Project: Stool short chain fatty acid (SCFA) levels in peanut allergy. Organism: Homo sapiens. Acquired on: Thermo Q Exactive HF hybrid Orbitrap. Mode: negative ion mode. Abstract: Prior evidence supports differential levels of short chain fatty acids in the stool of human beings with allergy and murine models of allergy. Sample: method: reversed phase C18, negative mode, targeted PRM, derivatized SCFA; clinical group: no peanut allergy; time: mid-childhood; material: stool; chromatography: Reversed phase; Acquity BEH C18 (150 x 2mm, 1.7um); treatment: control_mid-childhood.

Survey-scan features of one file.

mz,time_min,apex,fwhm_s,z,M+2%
281.0056,6.93,1.1e4,4,-,-
176.9515,6.93,1.1e4,5,-,-
322.8870,6.93,1.1e4,2,-,-
319.0223,6.93,1.0e4,2,-,-
180.8122,6.93,9.9e3,2,-,-
305.9716,6.94,3.2e4,4,-,-
342.9667,6.94,2.2e4,2,-,-
329.8388,6.94,1.9e4,66,-,-
307.9694,6.94,1.8e4,3,-,-
163.9406,6.94,1.3e4,2,-,-
194.9053,6.94,1.2e4,5,-,-
198.5299,6.94,1.2e4,1,-,-
203.2175,6.94,1.2e4,1,-,-
196.8849,6.94,1.0e4,31,-,-
207.2778,6.94,9.3e3,2,-,-
247.9238,6.94,1.8e4,12,-,-
306.0404,6.94,1.7e4,3,-,-
441.1172,6.94,1.4e4,3,-,-
219.0084,6.94,1.3e4,50,-,-
298.1047,6.94,1.1e4,3,-,-
343.9064,6.94,9.2e3,64,-,-
212.9106,6.94,7.3e3,62,-,-
169.0485,6.94,6.5e3,2,-,-
171.8307,6.95,2.7e4,4,-,-
472.0652,6.95,1.9e4,3,-,-
260.0045,6.95,1.4e4,1,-,-
272.9807,6.95,1.2e4,9,-,-
233.0017,6.95,1.1e4,6,-,-
286.9126,6.95,9.9e3,47,-,-
230.9088,6.95,9.3e3,20,-,-
279.0100,6.95,8.5e3,14,-,-
265.0106,6.95,1.0e4,2,-,-
154.9910,6.95,8.2e3,2,-,-
307.8562,6.95,6.6e3,1,-,-
193.0501,6.96,1.8e4,3,-,-
309.8567,6.96,1.6e4,44,-,-
250.8876,6.96,1.0e4,64,-,-
189.8702,6.96,8.4e3,42,-,-
195.9242,6.96,8.1e3,6,-,-
151.0392,6.96,7.5e3,39,-,-
